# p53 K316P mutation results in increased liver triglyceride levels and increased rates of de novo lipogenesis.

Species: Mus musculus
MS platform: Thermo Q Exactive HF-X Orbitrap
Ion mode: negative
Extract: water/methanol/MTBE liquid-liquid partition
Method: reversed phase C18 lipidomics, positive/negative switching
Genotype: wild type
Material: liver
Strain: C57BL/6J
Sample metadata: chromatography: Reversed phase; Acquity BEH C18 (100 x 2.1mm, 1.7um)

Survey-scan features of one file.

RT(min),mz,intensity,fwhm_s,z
11.59,387.0255,1.2e5,10,-
11.59,719.4660,9.7e4,14,-
11.61,1187.7526,9.0e5,15,1
11.61,890.6406,7.3e5,5,-
11.61,726.5611,4.8e5,7,-
11.61,727.5659,4.4e5,7,-
11.61,872.5804,3.8e5,11,1
11.61,1331.8201,2.5e5,5,-
11.61,1551.2238,1.3e5,10,-
11.61,435.0072,1.3e5,24,-
11.64,872.6844,8.7e5,5,1
11.64,758.5723,6.6e5,10,1
11.64,808.5863,5.7e5,5,-
11.64,863.6547,4.5e5,11,1
11.64,890.5900,3.0e5,10,1
11.64,679.5087,2.1e5,5,-
11.64,870.6606,1.9e5,5,-
11.64,702.5821,1.5e5,11,-
11.64,437.0045,1.1e5,22,-
11.64,889.5738,1.0e5,8,-
11.64,683.0442,8.3e4,8,-
11.66,794.6535,7.1e5,7,1
11.66,840.6591,6.9e5,5,1
11.66,914.5512,6.0e5,5,-
11.66,397.2272,5.0e5,15,-
11.66,837.5403,4.3e5,5,-
11.66,1106.7565,3.5e5,7,1
11.66,341.1092,3.1e5,25,-
11.66,982.5385,3.1e5,5,-
11.66,321.2109,3.0e5,22,-
11.66,830.6345,2.7e5,7,-
11.66,1209.7325,2.3e5,12,-
11.66,833.5171,2.0e5,27,-
11.66,924.5064,2.0e5,5,-
11.66,312.1725,1.9e5,23,-
11.66,675.6674,1.9e5,7,-
11.66,529.3064,1.8e5,8,-
11.66,497.0964,1.6e5,21,-
11.66,856.5137,1.4e5,5,-
11.66,303.2336,1.4e5,14,-
11.66,452.0371,1.3e5,21,-
11.66,445.0107,1.3e5,19,-
11.66,473.0043,1.3e5,23,-
11.66,608.5639,1.1e5,5,-
11.66,377.0861,1.0e5,5,-
11.66,499.0206,1.0e5,10,-
11.66,469.2846,9.9e4,5,-
11.68,846.6692,1.2e6,5,-
11.68,309.1745,1.2e6,8,1
11.68,325.1847,1.1e6,15,1
11.68,836.6365,1.0e6,10,1
11.68,801.6672,9.0e5,7,-
11.68,353.2008,8.8e5,10,-
11.68,802.5628,8.4e5,16,-
11.68,339.2003,7.5e5,10,1
11.68,527.4475,5.1e5,7,-
11.68,1103.7339,4.9e5,5,1
11.68,297.1532,3.5e5,10,-
11.68,1129.7487,3.3e5,7,-
11.68,337.2058,3.2e5,12,-
11.68,1312.0676,2.9e5,5,-
11.68,441.2532,2.9e5,12,-
11.68,683.5288,2.6e5,5,-
11.68,381.2322,2.5e5,11,-
11.68,421.2273,2.5e5,7,-
11.68,425.2586,1.8e5,12,-
11.68,782.4990,1.6e5,21,-
11.68,249.9782,1.4e5,14,-
11.68,857.5165,1.3e5,8,1
11.68,467.0142,1.1e5,24,-
11.68,392.9974,9.8e4,22,-
11.71,702.5464,6.9e5,5,-
11.71,796.5487,5.8e5,7,-
11.71,1496.9215,4.0e5,5,1
11.71,848.6180,1.5e5,5,-
11.73,846.6049,6.6e5,5,-
11.73,654.6049,3.2e5,5,-
11.73,323.0135,1.5e5,23,-
11.73,465.0174,1.2e5,8,-
11.73,487.0207,1.2e5,8,-
11.77,993.6502,1.1e6,7,1
11.77,730.5748,8.3e5,10,1
11.77,1593.2633,5.6e5,5,-
11.80,1002.5995,1.2e6,5,1
11.80,1661.3322,1.1e6,5,1
11.80,1807.3321,1.0e6,5,-
11.80,913.6747,9.8e5,4,-
11.80,901.7022,8.3e5,5,-
11.80,941.6368,5.2e5,5,-
11.80,852.6505,3.7e5,5,-
11.82,803.6671,1.0e6,7,1
11.82,1077.8257,7.3e5,5,-
11.84,763.5091,6.9e5,11,-
11.86,826.6357,1.1e6,5,-
11.86,1635.3098,9.4e5,8,1
11.86,758.5947,8.5e5,5,-
11.86,726.5840,8.0e5,11,-
11.86,700.5665,7.1e5,5,-
11.86,218.7129,6.7e5,15,-
11.86,1703.2915,5.7e5,5,-
11.86,291.9876,3.5e5,21,-
11.88,680.5773,1.1e6,7,-
11.88,1754.2952,9.8e5,7,1
11.88,1051.8135,6.6e5,7,-
11.91,620.5904,9.1e5,8,-
11.91,916.6350,4.1e5,13,-
11.91,499.0392,3.8e5,17,-
11.93,840.5746,6.4e5,5,1
11.93,628.5452,5.8e5,7,-
11.93,889.6201,4.9e5,7,-
11.93,364.3593,4.0e5,7,-
11.95,871.6618,8.8e5,5,-
11.95,681.5800,7.1e5,9,-
11.95,732.5776,6.2e5,9,1
11.95,814.6798,5.9e5,5,-
11.95,794.5721,5.1e5,9,1
11.95,804.5762,4.3e5,26,-
11.95,803.5661,3.9e5,28,-
11.97,654.6060,4.9e5,5,-
11.97,1081.7503,4.4e5,4,-
11.97,912.6710,4.2e5,8,-
11.97,866.5919,2.9e5,8,-
11.97,839.5663,1.6e5,8,-
12.00,1615.3229,6.2e5,5,-
12.00,743.6096,3.6e5,5,-
12.00,993.6527,2.9e5,11,-
12.00,738.5095,2.7e5,24,-
12.00,852.5753,2.2e5,7,-
12.00,469.0292,1.5e5,23,-
12.02,861.7003,7.4e5,4,-
12.02,927.5770,6.3e5,5,-
12.02,1048.8094,4.4e5,5,1
12.02,397.2270,2.6e5,24,-
12.02,723.4991,2.5e5,23,1
12.02,672.4709,2.4e5,16,-
12.02,923.5819,2.4e5,5,-
12.02,1091.7548,2.1e5,23,-
12.04,806.6101,8.6e5,12,-
12.04,353.2008,4.0e5,26,-
12.06,700.6026,4.5e5,8,1
12.06,542.0894,2.2e5,26,-
12.06,1463.9604,1.8e5,13,-
12.06,430.9951,1.5e5,20,-
12.09,811.6714,1.2e6,8,1
12.09,945.6902,6.0e5,5,-
12.09,627.5613,5.1e5,5,-
12.09,705.5771,3.6e5,5,-
12.09,463.0013,1.1e5,14,-
12.11,710.6322,9.9e5,9,1
12.11,1175.8167,9.0e5,4,1
12.11,591.5847,5.9e5,7,-
12.11,692.6206,5.3e5,7,-
12.11,640.5902,5.0e5,8,-
12.11,835.5341,3.4e5,27,-
12.11,594.5839,3.1e5,5,-
12.11,886.5552,3.1e5,23,-
12.11,581.5274,2.3e5,24,-
12.11,1200.8363,2.1e5,18,-
12.11,695.5962,2.1e5,15,-
12.11,441.2533,1.7e5,26,-
12.11,425.0037,1.7e5,12,-
12.11,418.9947,1.6e5,23,-
12.11,701.5127,1.5e5,14,-
12.11,1002.7519,1.5e5,10,-
12.11,479.0141,1.2e5,12,-
12.11,370.9948,1.2e5,22,-
12.11,348.9913,1.1e5,22,-
12.13,694.6364,9.2e5,8,1
12.13,990.5993,7.2e5,6,1
12.13,832.6221,7.1e5,7,1
12.13,808.6231,6.7e5,8,1
12.13,1704.3124,4.0e5,7,-
12.13,1632.3360,3.8e5,11,1
12.13,1732.3297,3.2e5,7,-
12.13,746.5940,3.0e5,7,-
12.13,242.1762,2.7e5,23,-
12.13,875.6873,2.5e5,8,-
12.13,674.5872,2.5e5,10,-
12.13,307.0000,2.0e5,20,-
12.13,449.0043,1.8e5,15,-
12.13,405.0166,1.8e5,18,-
12.13,845.0739,1.8e5,19,-
12.13,537.0174,1.5e5,16,-
12.13,1701.3314,1.5e5,7,-
12.13,292.9839,1.4e5,20,-
12.13,420.9919,1.4e5,19,-
12.13,351.0074,1.3e5,20,-
12.13,475.0197,1.3e5,14,-
12.13,437.0036,1.3e5,16,-
12.13,314.9875,1.3e5,22,-
12.15,1782.3283,1.1e6,8,1
12.15,903.6349,6.9e5,8,1
12.15,889.7035,6.5e5,4,-
12.15,1065.8254,6.0e5,8,1
12.15,1638.3271,5.0e5,6,-
12.15,1131.7667,4.6e5,5,-
12.15,787.6086,4.4e5,11,-
12.15,930.6488,4.0e5,11,-
12.15,971.6221,3.9e5,8,1
12.15,1706.3153,3.6e5,6,-
12.15,929.6400,3.2e5,7,-
12.15,1850.3130,3.0e5,5,-
12.15,831.5973,2.9e5,34,-
12.15,1801.1216,2.4e5,23,-
12.15,853.6439,2.3e5,8,-
12.15,812.5402,2.3e5,24,-
12.15,766.6297,2.2e5,15,-
12.15,828.5765,2.2e5,15,-
12.15,1111.8492,2.2e5,10,-
12.15,254.9865,1.7e5,24,-
12.15,336.9911,1.7e5,14,-
12.15,332.9981,1.6e5,15,-
12.15,1567.2159,1.6e5,7,-
12.15,452.9988,1.5e5,19,-
12.15,235.9262,1.4e5,22,-
12.15,327.0065,1.3e5,20,-
12.15,343.0000,1.3e5,15,-
12.15,320.9972,1.2e5,15,-
12.15,387.0264,1.2e5,14,-
12.15,283.2646,1.2e5,16,-
12.18,1049.6396,6.2e5,8,1
12.18,1026.7565,4.7e5,7,-
12.18,1773.3022,2.8e5,6,-
12.18,1117.6256,2.3e5,12,-
12.18,326.1880,2.1e5,24,-
12.18,674.4863,1.7e5,18,-
12.18,1665.9584,1.6e5,18,-
12.18,454.9952,1.1e5,16,-
12.20,806.6095,1.1e6,7,1
12.20,642.5611,9.2e5,5,1
12.20,668.5772,7.6e5,12,1
12.20,365.0043,1.0e5,10,-
12.22,874.7010,9.2e5,7,-
12.22,756.5930,8.0e5,7,1
12.22,864.6721,6.4e5,10,1
12.22,668.6213,4.0e5,8,-
12.22,636.5954,1.9e5,10,-
12.22,318.9996,1.1e5,8,-
12.22,487.0014,9.7e4,8,-
12.22,429.0170,7.2e4,7,-
12.24,888.6716,1.2e6,8,1
12.24,321.2108,2.3e5,26,-
12.24,832.5135,2.3e5,20,-
12.24,843.0646,1.6e5,11,-
12.24,294.1829,1.5e5,22,-
12.24,437.0230,1.2e5,22,-
12.24,379.0007,1.1e5,7,-
12.24,532.2144,1.1e5,7,-
12.24,408.9915,9.0e4,5,-
12.24,305.0027,8.1e4,7,-
12.27,910.6631,9.3e5,5,1
12.27,673.4825,3.5e5,26,-
12.27,1007.7329,3.1e5,7,1
12.27,856.6043,1.5e5,8,-
12.27,435.0071,1.2e5,10,-
12.27,739.5138,1.0e5,8,-
12.27,392.9974,9.6e4,8,-
12.29,682.6359,3.0e5,5,-
12.29,267.1440,1.3e5,8,-
12.29,1135.7531,1.2e5,5,-
12.29,1660.3695,1.2e5,8,-
12.29,425.2582,1.1e5,10,-
12.29,395.0125,1.1e5,19,-
12.29,527.0143,1.1e5,10,-
12.29,236.9957,1.0e5,8,-
12.29,324.9909,1.0e5,22,-
12.29,347.0125,9.2e4,7,-
12.29,404.9968,7.0e4,5,-
12.31,758.6073,5.4e5,7,1
12.31,803.6369,1.5e5,8,-
12.31,771.5772,1.3e5,8,-
12.31,490.9953,1.2e5,20,-
12.31,485.2798,1.0e5,8,-
12.31,680.9846,9.2e4,8,-
12.34,885.7086,1.0e6,5,1
12.34,788.6750,6.7e5,4,-
12.34,825.6881,6.1e5,8,-
12.36,891.7188,4.9e5,5,-
12.36,862.6069,4.7e5,23,-
12.36,682.0420,4.6e5,80,-
12.36,1465.9712,4.5e5,19,-
12.38,801.6238,1.0e6,11,1
12.38,709.6118,1.0e6,8,-
12.38,736.6481,1.0e6,5,-
12.38,652.6250,9.8e5,7,1
12.38,616.6042,8.3e5,8,-
12.38,863.5259,4.9e5,15,-
12.38,918.6542,4.8e5,9,1
12.38,1732.3414,4.8e5,9,1
12.38,728.5992,4.3e5,7,-
12.38,1879.3495,4.2e5,9,-
12.38,266.9866,2.8e5,13,-
12.40,218.7144,1.1e6,9,-
12.40,1004.6146,1.0e6,7,1
12.40,1799.1161,9.2e5,13,-
12.40,903.7175,8.6e5,9,-
12.40,1692.3789,7.3e5,5,-
12.40,1760.3607,6.3e5,9,-
12.40,698.6316,5.8e5,8,1
12.40,943.6549,5.3e5,12,-
12.40,1083.7643,4.7e5,5,-
12.40,416.9966,3.9e5,11,-
12.40,629.0393,3.1e5,15,-
12.40,909.0371,3.0e5,52,-
12.42,1079.8421,7.1e5,9,1
12.42,944.6616,5.9e5,8,-
12.42,867.6597,3.3e5,9,-
12.42,304.9830,2.3e5,15,-
12.42,248.9960,2.1e5,16,-
12.45,794.6234,9.9e5,5,-
12.45,842.6078,8.5e5,5,-
12.45,572.5781,7.8e5,5,-
12.45,710.6322,7.7e5,4,-
12.45,917.6515,6.8e5,12,-
12.45,285.0166,5.3e5,18,-
12.45,832.6625,5.1e5,12,-
12.45,754.6136,4.5e5,7,-
12.45,204.9892,3.3e5,9,-
12.45,242.9862,2.3e5,13,-
12.47,1063.6557,6.8e5,13,-
12.47,850.5638,3.4e5,5,-
12.51,683.6391,4.5e5,8,-
12.51,811.5337,3.4e5,46,1
12.51,763.5135,2.1e5,23,-
12.51,254.9865,2.0e5,8,-
12.51,495.0076,1.5e5,25,-
12.51,523.0016,1.2e5,25,-
12.54,826.6345,5.4e5,5,-
12.54,955.6091,4.1e5,5,-
12.54,1076.8386,3.3e5,5,-
12.54,673.4826,3.0e5,38,-
12.54,505.0111,1.3e5,22,-
12.56,711.6320,5.6e5,11,-
12.56,1220.8493,5.1e5,5,-
12.56,718.6145,3.7e5,11,-
12.56,555.0077,1.5e5,16,-
12.56,487.0205,1.3e5,23,-
12.58,986.7606,1.0e6,5,1
12.58,685.6129,9.9e5,7,-
12.58,686.6077,8.8e5,4,-
12.58,1123.7803,4.2e5,8,1
12.58,1005.7739,2.7e5,5,-
12.58,279.1639,2.4e5,10,-
12.58,827.5657,2.1e5,16,1
12.58,529.3063,1.9e5,15,-
12.58,744.5549,1.8e5,17,-
12.58,1012.7739,1.8e5,10,-
12.58,740.5236,1.7e5,19,-
12.58,699.4976,1.5e5,23,-
12.58,469.2847,1.4e5,14,-
12.58,501.0361,1.0e5,16,-
12.58,836.5428,1.0e5,18,-
12.60,309.1745,1.1e6,16,1
12.60,1009.7496,1.1e6,5,1
12.60,353.2009,9.5e5,10,1
12.60,339.2002,9.5e5,96,-
12.60,960.7450,9.1e5,5,1
12.60,397.2271,7.3e5,10,1
12.60,885.5520,6.7e5,11,1
12.60,321.2108,6.0e5,7,-
12.60,341.1093,5.0e5,8,-
12.60,441.2535,4.8e5,10,-
12.60,297.1531,4.3e5,8,-
12.60,381.2324,4.2e5,10,-
12.60,803.5662,3.6e5,33,-
12.60,485.2797,3.6e5,7,-
12.60,790.5413,3.2e5,37,-
12.60,1055.7872,3.2e5,5,-
12.60,768.5500,2.9e5,21,-
12.60,905.7337,2.9e5,5,-
12.60,770.5721,2.7e5,15,-
12.60,744.6286,2.5e5,15,-
12.60,425.2586,2.1e5,16,-
12.60,421.2270,2.1e5,14,-
12.60,795.5767,1.3e5,17,-
12.60,333.1358,1.3e5,16,-
12.60,452.9983,1.3e5,37,-
12.60,1093.8564,1.3e5,5,-
12.60,714.5099,1.3e5,21,-
12.60,249.9783,1.3e5,41,-
12.60,674.4849,1.2e5,21,-
12.60,434.9893,9.3e4,11,-
12.60,351.0070,8.4e4,12,-
12.60,367.2161,7.4e4,12,-
12.63,722.6681,1.1e6,7,1
12.63,738.6632,7.5e5,5,1
12.63,728.6340,6.4e5,7,-
12.63,692.6575,6.2e5,5,1
12.63,729.6386,6.2e5,7,-
12.63,706.6381,6.0e5,7,1
12.63,696.6083,6.0e5,6,-
12.63,863.6761,5.6e5,7,1
12.63,758.6450,5.5e5,7,1
12.63,890.6977,4.3e5,7,-
12.63,660.6314,4.2e5,6,-
12.63,764.5237,2.6e5,38,-
12.63,855.5974,2.3e5,42,-
12.63,768.6738,2.2e5,7,-
12.63,423.3277,2.0e5,11,-
12.63,832.6044,1.8e5,19,-
